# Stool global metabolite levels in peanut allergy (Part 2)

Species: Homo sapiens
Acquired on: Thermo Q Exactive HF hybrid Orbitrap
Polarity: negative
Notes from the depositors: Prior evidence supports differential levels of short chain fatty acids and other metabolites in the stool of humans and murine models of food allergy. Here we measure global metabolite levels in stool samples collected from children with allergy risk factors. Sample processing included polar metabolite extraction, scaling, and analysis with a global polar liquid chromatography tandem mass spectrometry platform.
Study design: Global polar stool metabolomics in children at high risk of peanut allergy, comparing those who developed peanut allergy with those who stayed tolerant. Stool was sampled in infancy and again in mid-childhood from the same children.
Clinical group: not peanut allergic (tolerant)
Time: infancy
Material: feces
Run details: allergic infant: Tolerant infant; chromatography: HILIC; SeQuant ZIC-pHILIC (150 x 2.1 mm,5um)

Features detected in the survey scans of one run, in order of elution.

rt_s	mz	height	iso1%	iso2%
725	129.019	5.8e4	-	-
725	161.008	4.4e4	-	-
726	74.024	1.4e5	-	-
726	104.015	7.1e4	-	-
726	94.963	5.3e4	-	-
726	89.008	4.7e4	-	-
726	160.061	4.5e4	-	-
727	315.039	1.5e5	11	-
727	101.023	9.2e4	-	-
727	278.000	6.8e4	-	-
727	297.098	6.6e4	-	-
727	111.008	5.6e4	-	-
727	188.017	5.3e4	-	-
727	131.071	4.5e4	-	-
727	117.055	4.3e4	-	-
727	253.119	3.6e4	-	-
729	115.076	1.1e5	-	-
729	241.093	8.6e4	-	-
729	144.027	8.3e4	-	-
729	231.059	8.0e4	-	-
729	166.957	7.9e4	-	-
729	224.023	6.9e4	-	-
729	103.039	6.6e4	-	-
729	143.071	5.8e4	-	-
729	446.151	5.5e4	15	-
729	92.021	5.1e4	-	-
729	189.051	4.7e4	-	-
730	108.041	2.1e5	-	-
730	291.167	7.6e4	-	-
730	302.073	6.5e4	-	-
730	85.028	6.2e4	-	-
730	344.120	6.0e4	-	-
730	112.039	5.0e4	-	-
730	211.024	3.8e4	-	-
731	277.056	8.1e4	-	-
731	76.969	6.4e4	-	-
731	104.053	6.1e4	-	-
731	91.039	6.0e4	-	-
731	248.023	4.8e4	-	-
731	117.055	4.1e4	-	-
731	123.901	4.0e4	-	-
731	129.018	3.7e4	-	-
731	346.135	3.5e4	-	-
732	278.124	7.3e4	-	-
734	89.008	4.3e4	-	-
734	115.039	4.0e4	-	-
734	234.025	3.4e4	-	-
735	132.066	8.3e4	-	-
735	105.935	4.4e4	-	-
735	118.050	4.0e4	-	-
736	118.021	1.2e5	-	-
736	112.040	6.6e4	-	-
736	96.976	5.3e4	-	-
736	196.070	5.2e4	-	-
738	131.082	1.8e5	7	-
738	127.076	5.8e4	-	-
738	92.021	4.8e4	-	-
738	261.062	4.1e4	-	-
739	261.061	4.4e4	-	-
740	117.042	1.6e5	-	-
740	146.998	4.6e4	-	-
740	131.034	4.2e4	-	-
740	108.042	4.0e4	-	-
740	103.998	3.5e4	-	-
740	118.050	3.5e4	-	-
742	243.098	1.4e5	13	-
742	175.091	4.9e4	-	-
742	196.070	4.2e4	-	-
742	128.035	3.5e4	-	-
743	131.071	3.9e4	-	-
744	99.008	1.2e5	-	-
744	233.078	6.4e4	-	-
744	89.039	4.7e4	-	-
744	114.055	4.5e4	-	-
744	93.000	4.1e4	-	-
744	113.024	4.1e4	-	-
744	174.985	3.5e4	-	-
746	129.018	1.2e5	-	-
746	246.146	8.3e4	-	-
746	103.039	5.5e4	-	-
746	115.039	4.4e4	-	-
748	116.996	2.2e5	-	-
748	121.029	1.7e5	-	-
748	127.076	7.1e4	-	-
748	143.071	4.7e4	-	-
748	123.901	4.1e4	-	-
748	85.028	3.6e4	-	-
749	190.017	1.9e5	-	-
749	223.028	1.0e5	-	-
749	96.969	9.6e4	-	-
749	82.503	7.9e4	-	-
749	122.967	7.2e4	-	-
749	258.038	6.8e4	-	-
749	134.960	6.7e4	-	-
749	156.943	5.7e4	-	-
749	304.115	5.1e4	-	-
749	146.045	4.4e4	-	-
749	103.998	3.9e4	-	-
749	245.938	3.9e4	-	-
749	129.055	3.9e4	-	-
749	131.034	3.7e4	-	-
749	230.012	3.5e4	-	-
750	112.040	2.3e5	-	-
750	203.067	9.2e4	-	-
750	171.041	6.4e4	-	-
750	164.071	5.3e4	-	-
750	244.141	4.0e4	-	-
752	99.008	5.5e4	-	-
752	189.040	4.8e4	-	-
752	94.996	4.5e4	-	-
752	187.996	4.4e4	-	-
753	177.040	1.6e5	6	-
753	191.019	7.8e4	-	-
753	471.136	6.1e4	-	-
753	146.056	4.6e4	-	-
753	103.050	4.0e4	-	-
753	129.055	3.7e4	-	-
753	159.029	3.5e4	-	-
754	157.014	9.0e4	-	-
754	274.104	7.8e4	-	-
754	189.051	4.3e4	-	-
754	165.055	3.9e4	-	-
755	268.086	4.1e4	-	-
756	216.135	2.5e5	8	-
756	218.013	7.3e4	-	-
756	231.051	3.5e4	-	-
758	229.083	5.0e4	-	-
758	118.050	4.1e4	-	-
759	218.012	6.5e4	-	-
759	91.039	6.3e4	-	-
759	145.014	5.8e4	-	-
760	515.125	6.8e4	21	-
760	103.039	5.9e4	-	-
760	134.961	5.4e4	-	-
760	131.034	4.0e4	-	-
760	103.998	3.4e4	-	-
762	335.062	4.1e4	19	-
763	133.014	5.4e4	-	-
763	89.008	4.4e4	-	-
763	123.901	3.7e4	-	-
764	190.035	9.0e4	-	-
764	128.035	3.5e4	-	-
764	118.050	3.5e4	-	-
766	145.014	8.1e4	-	-
766	175.024	6.2e4	-	-
766	87.008	5.5e4	-	-
767	232.028	9.6e4	12	-
768	164.071	4.4e4	-	-
768	329.109	4.4e4	13	-
768	210.007	3.5e4	-	-
769	273.157	4.7e4	-	-
769	92.021	4.5e4	-	-
771	103.039	4.1e4	-	-
771	513.109	3.5e4	-	-
772	178.071	8.3e4	7	-
772	143.071	4.3e4	-	-
772	115.039	3.8e4	-	-
772	145.014	3.4e4	-	-
773	127.076	4.6e4	15	-
775	103.021	9.0e4	-	-
775	89.039	4.3e4	-	-
775	123.901	3.4e4	-	-
776	259.013	2.1e5	6	-
776	96.969	1.2e5	-	-
776	111.019	7.9e4	-	-
776	178.072	6.2e4	-	-
776	389.124	4.8e4	25	-
776	134.960	4.4e4	-	-
776	75.008	3.7e4	-	-
777	101.023	8.2e4	-	-
777	105.935	4.7e4	-	-
777	247.031	3.8e4	-	-
778	127.076	5.8e4	-	-
780	603.178	1.0e5	-	-
780	227.019	4.0e4	7	-
780	131.071	4.0e4	-	-
781	103.022	9.8e4	-	-
782	148.991	8.8e4	-	-
784	404.104	2.4e5	-	-
784	94.963	4.1e4	-	-
784	363.091	4.0e4	-	-
785	156.943	5.4e4	-	-
785	273.073	5.2e4	15	-
785	342.112	5.1e4	-	-
785	89.039	3.9e4	-	-
786	89.008	4.4e4	-	-
787	247.046	8.2e4	-	-
789	232.130	8.4e4	10	-
789	127.076	5.6e4	-	-
789	175.024	5.5e4	-	-
789	93.018	3.7e4	-	-
790	202.119	9.1e4	9	-
790	163.024	8.4e4	-	-
790	200.986	4.0e4	-	-
790	132.985	3.8e4	-	-
793	115.003	7.8e4	-	-
793	89.038	4.3e4	-	-
793	94.996	4.3e4	-	-
793	143.071	3.9e4	-	-
793	123.901	3.8e4	-	-
794	122.967	9.4e4	-	-
794	205.035	6.5e4	10	-
794	96.976	4.6e4	-	-
795	282.065	4.4e4	-	-
795	225.007	3.9e4	-	-
796	103.039	5.6e4	-	-
796	80.964	3.8e4	-	-
798	193.035	2.0e5	6	-
798	98.024	1.1e5	-	-
799	165.019	1.1e5	-	-
801	105.935	3.5e4	-	-
803	161.045	5.8e4	5	-
803	94.997	3.5e4	-	-
805	140.965	5.5e4	-	-
806	323.062	8.6e4	12	17
807	103.039	4.4e4	-	-
809	242.051	3.9e4	-	-
810	217.035	4.7e4	6	-
811	274.141	4.0e4	-	-
813	139.003	8.1e4	-	-
813	69.033	5.7e4	-	-
813	103.039	4.9e4	-	-
813	191.019	4.4e4	6	-
814	261.007	7.3e4	-	-
814	127.076	6.0e4	9	-
814	134.960	4.5e4	-	-
815	152.986	1.6e5	-	-
817	101.060	1.2e5	-	-
818	182.996	1.2e5	-	-
818	295.067	9.1e4	-	-
818	96.976	4.6e4	-	-
818	93.018	3.5e4	-	-
819	143.071	4.5e4	-	-
819	123.901	3.7e4	-	-
821	457.120	9.5e4	16	-
821	355.088	4.9e4	-	-
822	117.019	5.3e4	-	-
824	501.146	1.5e5	19	-
825	503.162	8.2e4	-	-
825	89.038	4.4e4	-	-
825	122.024	4.3e4	-	-
825	123.901	3.6e4	-	-
826	89.008	4.3e4	-	-
826	317.146	4.2e4	13	-
826	176.020	3.7e4	-	-
827	134.960	4.5e4	-	-
829	101.023	4.9e4	-	-
829	93.000	4.6e4	-	-
830	117.018	7.3e4	-	-
830	129.055	3.9e4	16	-
831	89.008	4.3e4	-	-
831	122.024	3.9e4	-	-
832	91.039	7.0e4	-	-
832	285.132	4.5e4	-	-
832	123.901	3.5e4	-	-
834	225.007	5.5e4	-	-
834	96.976	4.8e4	-	-
835	127.076	5.8e4	-	-
835	103.039	4.3e4	-	-
838	134.960	4.5e4	-	-
839	89.008	4.0e4	-	-
839	89.039	3.9e4	-	-
839	94.963	3.8e4	-	-
839	94.997	3.4e4	-	-
840	140.965	7.1e4	-	-
843	89.008	4.5e4	-	-
845	589.162	1.7e5	21	-
847	89.038	4.5e4	-	-
847	96.976	4.3e4	-	-
847	94.996	3.9e4	-	-
847	93.018	3.6e4	-	-
848	74.993	1.9e5	-	-
848	103.039	5.5e4	-	-
849	101.023	6.2e4	-	-
851	94.963	3.5e4	-	-
853	122.967	1.3e5	-	-
853	149.008	8.3e4	-	-
853	203.056	5.9e4	9	-
853	222.914	4.6e4	-	-
853	89.008	4.3e4	-	-
854	172.957	2.1e5	-	-
854	188.939	1.8e5	-	-
854	140.965	7.7e4	10	14
854	184.967	7.3e4	-	-
854	180.958	5.1e4	-	-
854	94.963	4.3e4	-	-
856	156.943	9.8e4	-	-
856	162.960	9.7e4	-	-
856	203.103	4.3e4	6	-
856	89.038	4.1e4	-	-
856	294.904	3.9e4	-	-
857	228.932	8.8e4	-	-
857	127.076	5.0e4	-	-
857	134.960	4.4e4	-	-
857	246.930	4.1e4	-	-
857	94.996	4.0e4	-	-
861	93.000	4.7e4	-	-
862	166.957	1.5e5	-	-
862	103.039	5.0e4	-	-
862	89.038	4.6e4	-	-
862	94.996	3.9e4	-	-
862	129.055	3.8e4	-	-
863	96.976	4.9e4	-	-
865	74.993	1.9e5	-	-
865	261.007	1.2e5	9	-
865	243.018	8.0e4	-	-
865	168.981	5.8e4	-	-
866	93.018	3.9e4	-	-
866	131.071	3.7e4	-	-
869	143.071	3.6e4	-	-
870	105.935	5.0e4	-	-
870	101.023	5.0e4	-	-
871	122.967	1.3e5	-	-
871	127.076	5.1e4	11	-
874	103.039	4.6e4	-	-
878	189.088	9.1e4	6	-
878	117.018	5.7e4	-	-
878	143.071	4.0e4	-	-
879	146.965	1.5e5	-	-
880	89.008	4.4e4	-	-
884	101.023	3.8e4	-	-
885	235.953	9.4e4	-	-
885	105.935	4.5e4	-	-
888	93.000	4.6e4	-	-
889	210.972	8.2e4	-	-
889	203.055	3.4e4	-	-
891	127.076	5.5e4	-	-
891	288.949	5.4e4	-	-
892	293.051	5.9e4	-	-
892	168.980	3.7e4	-	-
893	252.915	5.6e4	-	-
893	270.925	4.8e4	-	-
893	93.018	4.3e4	-	-
893	259.013	3.8e4	-	-
893	94.996	3.5e4	-	-
893	136.952	3.4e4	-	-
894	89.039	5.4e4	-	-
894	117.019	4.9e4	-	-
895	166.053	7.0e4	-	-
895	103.998	4.1e4	-	-
895	232.874	3.6e4	-	-
897	136.952	6.5e4	-	-
897	92.021	6.4e4	-	-
897	89.008	5.5e4	-	-
897	80.964	4.0e4	-	-
897	115.039	3.5e4	-	-
898	314.877	1.7e5	-	-
898	180.942	1.1e5	-	-
898	236.938	9.8e4	-	-
898	456.808	9.7e4	-	-
898	254.894	8.6e4	-	-
898	97.958	8.2e4	-	-
898	199.170	7.1e4	13	-
898	101.023	7.0e4	-	-
898	434.826	5.5e4	-	-
898	143.071	5.1e4	-	-
898	105.935	4.9e4	-	-
898	129.055	4.8e4	-	-
898	96.733	4.4e4	-	-
898	91.038	4.1e4	-	-
898	97.186	4.0e4	-	-
898	478.790	3.4e4	-	-
899	195.926	2.0e5	-	-
899	336.859	1.9e5	-	-
899	152.917	1.0e5	-	-
899	218.905	7.2e4	-	-
899	97.959	6.8e4	-	-
899	176.916	5.7e4	-	-
899	165.040	5.5e4	-	-
899	131.070	5.3e4	-	-
899	143.071	5.1e4	-	-
901	152.917	6.5e4	-	-
901	127.076	6.2e4	-	-
901	164.071	5.3e4	-	-
901	128.035	4.8e4	-	-
901	94.963	4.7e4	-	-
901	123.901	4.1e4	-	-
901	93.018	4.0e4	-	-
902	143.118	1.7e5	9	-
902	194.878	1.7e5	-	-
902	80.011	6.4e4	-	-
902	116.928	5.9e4	-	-
902	136.939	5.8e4	-	-
902	92.021	5.7e4	-	-
902	122.967	4.4e4	-	-
902	138.940	3.9e4	-	-
902	91.005	3.5e4	-	-
902	129.091	3.4e4	-	-
903	238.891	1.3e5	-	-
903	111.019	8.3e4	-	-
903	91.039	7.5e4	-	-
903	358.841	5.7e4	-	-
903	103.039	5.1e4	-	-
903	122.024	3.9e4	-	-
904	260.873	7.7e4	-	-
904	129.019	5.2e4	-	-
904	134.960	5.2e4	-	-
904	176.932	4.2e4	-	-
904	294.993	4.0e4	-	-
904	117.055	3.6e4	-	-
